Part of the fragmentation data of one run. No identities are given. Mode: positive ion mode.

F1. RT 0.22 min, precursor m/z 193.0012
97.0305 : 12
98.9758 : 20
101.0082 : 33
103.0043 : 16
111.0063 : 11
111.0303 : 15
113.0081 : 15
116.9859 : 13
118.9207 : 8
119.0190 : 51
120.0227 : 10
121.0144 : 9
128.9867 : 12
131.0184 : 25
133.0332 : 14
136.9327 : 11
137.0278 : 15
138.0269 : 10
143.0169 : 74
144.0196 : 21
145.0179 : 25
145.0327 : 21
146.9952 : 13
149.0272 : 21
154.9417 : 12
155.0178 : 15
157.0322 : 12
161.0290 : 100
162.0319 : 40
163.0270 : 14
167.0206 : 12
173.0287 : 39
174.0291 : 10
175.0285 : 12
185.0298 : 15
190.9622 : 10

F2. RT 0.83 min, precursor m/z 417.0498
140.0226 : 5
148.1101 : 6
164.9863 : 36
182.9971 : 60
184.0005 : 5
191.0384 : 6
201.0069 : 100
202.0174 : 5
219.0170 : 59
220.0184 : 10
291.0135 : 6
309.0270 : 23
310.0277 : 5
327.0325 : 5

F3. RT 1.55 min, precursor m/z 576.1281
105.0328 : 16
180.0666 : 5
192.0341 : 11
210.0434 : 21
218.0124 : 9
228.0550 : 17
236.0234 : 35
254.0326 : 100
255.0345 : 11
272.0444 : 40
273.0468 : 5
278.0340 : 11
296.0451 : 28
327.1029 : 16
328.1100 : 5
345.1077 : 16
346.1220 : 5
353.0771 : 4
371.0919 : 11
383.0836 : 4
397.0688 : 25
398.0783 : 9
415.0810 : 65
416.0856 : 16
510.0454 : 6

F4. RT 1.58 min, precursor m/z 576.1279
105.0335 : 8
180.0654 : 5
192.0354 : 8
210.0453 : 22
218.0096 : 10
228.0308 : 6
228.0533 : 23
236.0224 : 37
237.0275 : 5
254.0343 : 91
255.0350 : 8
272.0429 : 53
278.0363 : 17
296.0444 : 31
308.0449 : 6
326.0533 : 8
327.1045 : 20
345.1128 : 31
346.1182 : 10
353.0802 : 11
371.0951 : 13
397.0733 : 37
398.0811 : 26
415.0819 : 100
416.0833 : 13

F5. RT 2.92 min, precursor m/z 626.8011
101.0717 : 5
385.2568 : 7
395.9770 : 4
477.9929 : 5
478.9874 : 4
541.0117 : 7
542.0145 : 9
623.0292 : 39
624.0352 : 100
625.0382 : 11

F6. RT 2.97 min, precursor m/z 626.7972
175.1161 : 11
369.1433 : 5
385.2556 : 16
478.9933 : 6
513.3189 : 10
540.0068 : 6
541.0049 : 7
542.0131 : 8
560.0184 : 7
622.0354 : 6
623.0311 : 60
624.0361 : 100
625.0300 : 14

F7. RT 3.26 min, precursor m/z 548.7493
70.0675 : 8
84.0454 : 10
101.0702 : 20
102.0558 : 6
129.0659 : 8
132.0767 : 6
167.0794 : 7
181.0607 : 5
181.0958 : 6
183.1489 : 19
195.0763 : 15
213.0838 : 11
223.0691 : 5
226.0831 : 12
229.1198 : 5
229.1530 : 100
230.1567 : 15
240.0992 : 13
241.0838 : 34
243.1104 : 17
258.1070 : 12
320.0836 : 6
337.1132 : 9
339.2060 : 6
351.1299 : 8
354.1418 : 10
368.1596 : 6
369.1433 : 22
370.1398 : 7
420.1531 : 7
438.1599 : 7
448.1472 : 6
465.1779 : 7
466.1696 : 10
483.1827 : 20
500.2127 : 11

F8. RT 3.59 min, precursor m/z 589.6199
86.0977 : 13
119.0498 : 9
129.1022 : 10
136.0750 : 100
137.0787 : 8
143.1146 : 7
146.0657 : 5
202.1164 : 4
227.1122 : 26
240.1344 : 5
244.1385 : 12
250.1209 : 15
257.1228 : 5
257.1616 : 5
258.1446 : 15
275.1679 : 12
278.1134 : 5
285.1544 : 6
292.1274 : 7
354.6792 : 6
368.1963 : 4
369.1801 : 8
379.2059 : 9
385.2187 : 7
386.2035 : 20
390.1772 : 6
403.2301 : 10
405.1792 : 7
407.2007 : 15
424.1512 : 4
563.2939 : 11
566.2863 : 10
567.2949 : 6
573.2785 : 7

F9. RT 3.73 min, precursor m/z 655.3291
86.0973 : 7
119.0484 : 6
129.1012 : 25
136.0759 : 100
137.0778 : 8
143.1172 : 5
146.0931 : 5
171.1122 : 5
215.1396 : 49
227.1124 : 13
228.1315 : 5
239.1510 : 24
240.0984 : 5
240.1340 : 19
244.1406 : 13
250.1213 : 9
257.1234 : 10
257.1612 : 10
292.1299 : 18
343.2347 : 18
367.2109 : 7
368.1959 : 7
379.2030 : 5
385.2210 : 5
396.1565 : 5
406.1891 : 7
407.2062 : 11
455.1946 : 5
471.2933 : 5
563.2893 : 6
573.2820 : 8
591.2913 : 14
592.2915 : 10
599.3494 : 10
601.2851 : 7
601.7857 : 5

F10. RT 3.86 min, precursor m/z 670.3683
70.0651 : 5
84.0453 : 8
101.0693 : 9
105.0664 : 10
115.0875 : 6
129.1015 : 26
183.1488 : 14
198.1230 : 7
200.1017 : 19
201.0602 : 5
201.0858 : 22
216.0958 : 14
216.1330 : 9
218.1106 : 16
226.1197 : 11
233.1267 : 8
239.1477 : 6
303.1317 : 7
354.2118 : 25
356.7183 : 6
363.1750 : 5
370.7194 : 11
425.2552 : 7
431.2276 : 6
512.2810 : 6
524.3267 : 8
525.3253 : 6
530.2981 : 17
540.0084 : 5
558.0333 : 5
600.2867 : 5
622.0291 : 100
623.0295 : 29
632.3784 : 8
643.3777 : 9
644.3864 : 5

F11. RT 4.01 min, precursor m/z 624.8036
540.0047 : 10
622.0284 : 100
623.0314 : 16

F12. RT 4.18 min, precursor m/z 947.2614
145.0288 : 9
177.0536 : 77
178.0538 : 13
207.0657 : 82
208.0686 : 16
287.0539 : 100
288.0572 : 18
289.0622 : 7
300.0637 : 15
313.0708 : 23
321.0987 : 10
339.1089 : 13
340.1252 : 5
369.1115 : 12
581.1476 : 16
599.1141 : 23
600.1177 : 7
881.2477 : 5
893.2241 : 10
894.2143 : 6

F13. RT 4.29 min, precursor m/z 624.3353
540.0059 : 10
622.0288 : 100

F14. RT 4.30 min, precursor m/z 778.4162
116.0715 : 12
136.0744 : 56
137.0786 : 6
147.0440 : 7
169.1322 : 21
170.1355 : 6
181.0580 : 5
181.0969 : 44
182.0989 : 5
197.1271 : 12
258.0841 : 7
258.1071 : 10
264.1350 : 13
275.0994 : 15
280.1645 : 5
292.1276 : 100
293.1268 : 15
310.2106 : 8
360.2017 : 5
367.2360 : 7
404.1468 : 8
417.2180 : 7
421.1740 : 51
421.2415 : 7
422.1711 : 14
568.3342 : 33
568.8431 : 23
569.3411 : 6
633.3528 : 10
720.8840 : 11
721.3815 : 9
721.8941 : 5
730.3715 : 12
769.4307 : 15
770.4310 : 13
778.4163 : 29

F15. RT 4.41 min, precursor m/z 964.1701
85.0304 : 8
127.0387 : 14
129.1020 : 16
136.0755 : 17
145.0490 : 82
163.0595 : 100
187.1080 : 35
233.1294 : 14
243.1098 : 8
261.1219 : 21
299.1386 : 20
315.2039 : 13
316.2045 : 8
319.2265 : 52
325.1119 : 80
327.1318 : 10
381.2498 : 8
405.2149 : 10
424.1881 : 16
455.1917 : 11
495.2273 : 12
535.2725 : 13
583.2480 : 14
623.3176 : 21
716.8833 : 9
780.9092 : 12
781.4120 : 9
781.9078 : 12
809.4127 : 18
810.4203 : 12
854.4427 : 13
854.9470 : 15
855.4608 : 8
883.4338 : 9
910.9935 : 8
911.4950 : 14

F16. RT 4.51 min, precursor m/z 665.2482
129.1034 : 4
136.0742 : 13
145.0509 : 6
169.1380 : 4
272.0678 : 4
344.0872 : 18
422.1669 : 12
422.6680 : 5
425.1125 : 25
434.1194 : 7
503.1970 : 9
503.7027 : 6
584.2224 : 10
584.7277 : 12
591.2988 : 4
622.0267 : 100
623.0358 : 13
665.2420 : 12

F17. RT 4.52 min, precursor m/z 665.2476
136.0741 : 12
145.0507 : 6
217.1320 : 5
263.0639 : 10
272.0599 : 7
344.0873 : 18
422.1710 : 16
425.1108 : 28
434.1179 : 5
441.0846 : 5
503.1884 : 5
525.1056 : 5
584.2228 : 11
584.7312 : 9
603.2044 : 8
621.9275 : 6
622.0300 : 100
623.0331 : 10
665.2444 : 6

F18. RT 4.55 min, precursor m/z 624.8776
540.0060 : 11
622.0287 : 100
623.0317 : 17

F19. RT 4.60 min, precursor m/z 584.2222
85.0271 : 5
120.0821 : 6
127.0370 : 15
136.0746 : 4
145.0474 : 9
147.1171 : 4
200.0446 : 5
233.1303 : 7
243.0150 : 6
263.0592 : 19
272.0656 : 21
279.0363 : 7
321.0526 : 7
344.0867 : 8
349.0709 : 6
363.0620 : 6
381.0702 : 7
399.1625 : 7
399.6694 : 6
422.1699 : 100
422.6718 : 60
423.1727 : 15
423.6691 : 4
431.1718 : 15
431.6752 : 6
435.2054 : 5
503.1969 : 58
503.6983 : 26
504.1980 : 12
525.1094 : 5
584.2222 : 31

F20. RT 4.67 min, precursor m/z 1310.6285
141.1011 : 7
163.0600 : 7
169.0964 : 8
183.1491 : 9
211.1432 : 22
212.1043 : 7
256.1250 : 5
318.1781 : 5
325.1138 : 14
403.1958 : 6
415.2319 : 82
416.2346 : 17
419.1948 : 6
422.2433 : 5
490.2353 : 7
534.2195 : 14
535.2196 : 5
546.2764 : 12
587.2487 : 5
605.2542 : 31
606.2611 : 12
647.3124 : 6
690.3499 : 20
691.3556 : 5
700.3315 : 7
718.3403 : 56
719.3477 : 13
929.4346 : 10
930.4420 : 5
950.9502 : 5
1102.5125 : 6
1103.0123 : 6
1139.5671 : 9
1140.5649 : 6
1207.5859 : 6
1310.6273 : 100

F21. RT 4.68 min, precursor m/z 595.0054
70.0676 : 6
84.0463 : 7
86.0988 : 11
101.0705 : 12
136.0749 : 56
137.0784 : 6
155.0841 : 7
169.1325 : 28
181.0956 : 12
183.1516 : 7
197.1282 : 23
213.0935 : 6
227.1016 : 8
229.1550 : 100
230.1119 : 6
230.1626 : 7
240.0995 : 6
240.1564 : 9
249.1581 : 37
258.1074 : 28
277.1542 : 22
280.1686 : 6
292.1274 : 11
310.2100 : 6
326.1791 : 5
336.2069 : 7
355.1577 : 16
376.2116 : 6
393.2237 : 8
404.1440 : 7
405.2129 : 22
410.2528 : 7
421.1815 : 5
422.1809 : 6
534.2518 : 13
535.2610 : 7

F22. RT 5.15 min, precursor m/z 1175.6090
120.0800 : 5
136.0753 : 8
183.1459 : 5
199.0730 : 4
203.1001 : 16
211.1423 : 5
216.0956 : 5
231.0982 : 25
244.1283 : 25
245.1338 : 6
296.1645 : 5
303.1304 : 4
318.1288 : 6
341.1809 : 100
342.1823 : 21
395.2300 : 6
488.2530 : 5
504.2559 : 5
526.2693 : 8
533.2194 : 9
646.3095 : 8
673.3325 : 6
681.9137 : 8
747.3431 : 5
896.5060 : 4

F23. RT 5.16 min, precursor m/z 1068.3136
120.0806 : 12
136.0754 : 9
173.1273 : 14
197.1284 : 5
201.1203 : 7
244.1285 : 34
245.1319 : 5
278.1489 : 6
284.1601 : 5
296.1620 : 4
302.1687 : 6
341.1814 : 100
342.1848 : 26
343.1875 : 5
367.2294 : 6
377.2201 : 5
395.2264 : 8
488.2463 : 6
526.2681 : 7
625.3828 : 5
673.3400 : 7

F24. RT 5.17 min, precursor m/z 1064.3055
120.0800 : 11
136.0759 : 5
147.0750 : 4
173.1277 : 16
201.1221 : 9
244.1289 : 26
245.1307 : 7
278.1491 : 4
284.1605 : 5
296.1630 : 4
302.1709 : 7
341.1819 : 100
342.1846 : 21
367.2343 : 4
395.2286 : 8
488.2530 : 7
526.2678 : 8
527.2767 : 4
673.3358 : 4

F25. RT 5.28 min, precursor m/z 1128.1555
86.0973 : 9
120.0807 : 15
136.0755 : 21
183.1481 : 10
197.1281 : 15
231.1686 : 12
233.1653 : 25
258.1082 : 16
261.1591 : 64
262.1604 : 17
277.1547 : 9
292.1290 : 22
374.2446 : 55
375.2482 : 16
405.2114 : 14
421.1715 : 19
441.3073 : 37
442.3116 : 9
509.3108 : 11
526.2733 : 9
534.2551 : 14
537.3049 : 16
665.3655 : 18
666.3567 : 11
794.4089 : 55
795.4151 : 23
898.5524 : 11
1012.5756 : 13
1013.0713 : 11
1013.5728 : 10
1069.1122 : 11
1069.6206 : 9
1070.1205 : 10
1094.6622 : 13
1103.6099 : 10
1128.1542 : 100

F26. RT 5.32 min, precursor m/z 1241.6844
143.1163 : 33
211.1441 : 40
231.1704 : 39
261.1234 : 39
421.1718 : 38
441.3077 : 100
613.8037 : 36
649.3232 : 81
649.8255 : 52
722.8565 : 49
723.3575 : 35
730.9537 : 89
731.4535 : 75
734.3752 : 74
734.8763 : 69
779.3992 : 36
807.9075 : 72
808.4102 : 65
808.9080 : 33
864.4506 : 97
864.9521 : 83
865.4500 : 52
898.5523 : 35
920.9889 : 81
921.4917 : 67
921.9911 : 42
1002.5219 : 37
1003.0246 : 37
1046.5204 : 32
1094.6716 : 41
1131.0731 : 91
1131.5758 : 94
1132.0745 : 61
1151.6925 : 99
1152.6929 : 55
1241.6830 : 87

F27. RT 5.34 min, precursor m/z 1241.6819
136.0759 : 35
169.1334 : 30
231.1718 : 41
233.1273 : 31
261.1252 : 31
292.1287 : 32
421.1718 : 52
441.3081 : 100
649.3232 : 59
649.8220 : 40
722.8544 : 37
723.3560 : 30
730.9545 : 61
731.4516 : 47
731.9561 : 33
734.3724 : 53
734.8751 : 41
742.4524 : 27
779.4002 : 32
807.9076 : 51
808.4131 : 44
808.9116 : 26
864.4486 : 76
864.9506 : 68
865.4540 : 45
920.9948 : 64
921.4911 : 48
921.9954 : 31
1094.6691 : 35
1131.0753 : 52
1131.5750 : 62
1132.0809 : 44
1132.5756 : 31
1151.6963 : 78
1152.6947 : 54
1241.6813 : 52

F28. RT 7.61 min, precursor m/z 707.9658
89.0591 : 62
133.0849 : 100
144.0794 : 62
166.0920 : 23
177.1119 : 89
247.2084 : 20
289.1593 : 27
333.1934 : 43
377.2142 : 19

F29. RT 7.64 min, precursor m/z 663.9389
71.0815 : 8
89.0593 : 23
102.0689 : 12
117.0932 : 7
124.0812 : 11
133.0849 : 26
144.0777 : 15
155.0987 : 7
177.1124 : 41
184.0736 : 18
221.1391 : 12
289.1605 : 11
333.1901 : 14
377.2095 : 7
622.0289 : 100
623.0242 : 16

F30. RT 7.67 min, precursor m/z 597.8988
80.0550 : 15
89.0608 : 44
124.0819 : 13
133.0853 : 100
144.0781 : 35
155.0983 : 14
166.0898 : 27
177.1122 : 47
178.1125 : 14
188.1026 : 14
210.1182 : 11
221.1374 : 14
263.0602 : 19
289.1658 : 13
333.1875 : 32
377.2201 : 16
595.3821 : 100
596.3884 : 48

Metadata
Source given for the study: food metagenome
Mass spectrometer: maXis
Material: Yogurt_fruit_variety_whole_milk
Food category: food_source_complex
Setting: solid material, frozen
Method: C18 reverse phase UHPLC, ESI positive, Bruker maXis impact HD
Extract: ethanol-water (19:1)
Title: GFOP - Food - Beverage - Data set 1
MassIVE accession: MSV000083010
